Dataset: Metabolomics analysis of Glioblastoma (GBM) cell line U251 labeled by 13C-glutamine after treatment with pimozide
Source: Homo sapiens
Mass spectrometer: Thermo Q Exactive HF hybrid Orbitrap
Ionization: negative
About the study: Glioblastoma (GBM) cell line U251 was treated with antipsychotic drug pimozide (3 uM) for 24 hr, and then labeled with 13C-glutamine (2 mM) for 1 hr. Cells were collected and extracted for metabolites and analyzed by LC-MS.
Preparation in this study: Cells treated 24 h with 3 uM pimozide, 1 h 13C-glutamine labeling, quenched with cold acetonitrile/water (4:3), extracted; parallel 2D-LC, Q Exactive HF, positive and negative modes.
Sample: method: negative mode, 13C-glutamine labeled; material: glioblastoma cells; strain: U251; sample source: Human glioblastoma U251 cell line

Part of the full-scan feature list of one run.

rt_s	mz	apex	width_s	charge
346	215.876	4.1e5	6	-
346	330.921	1.7e5	8	-
346	272.908	2.3e5	4	1
346	271.894	3.1e5	5	-
346	291.882	3.0e5	3	-
346	214.880	1.9e5	6	-
346	293.879	1.8e5	3	-
346	313.838	1.5e5	3	-
346	213.880	1.0e6	9	-
346	369.860	3.8e5	3	1
346	319.827	3.6e5	3	-
346	349.854	1.6e5	3	-
346	299.819	1.6e5	3	-
346	270.910	3.7e5	4	-
346	235.917	1.4e5	4	-
346	219.845	5.8e5	2	-
346	367.865	1.9e5	3	-
347	221.842	3.9e5	3	-
347	405.838	1.3e5	2	-
347	258.818	7.5e5	2	-
347	253.826	6.7e5	2	-
347	256.822	7.9e5	2	-
347	261.812	4.5e5	2	-
347	260.815	2.6e5	2	-
347	201.802	1.8e5	2	-
348	209.045	2.1e5	6	-
348	299.022	1.8e5	5	1
348	177.040	1.9e5	4	-
348	260.059	6.3e5	3	-
349	195.013	1.8e5	5	-
349	244.996	1.7e5	4	-
349	116.035	2.6e5	12	-
349	260.965	1.3e6	4	-
349	302.966	1.0e6	3	1
349	269.054	8.8e5	2	1
349	187.072	8.7e5	3	1
349	147.044	7.6e5	2	1
349	189.039	6.3e5	3	-
349	342.925	2.9e5	13	-
349	228.980	2.8e5	5	-
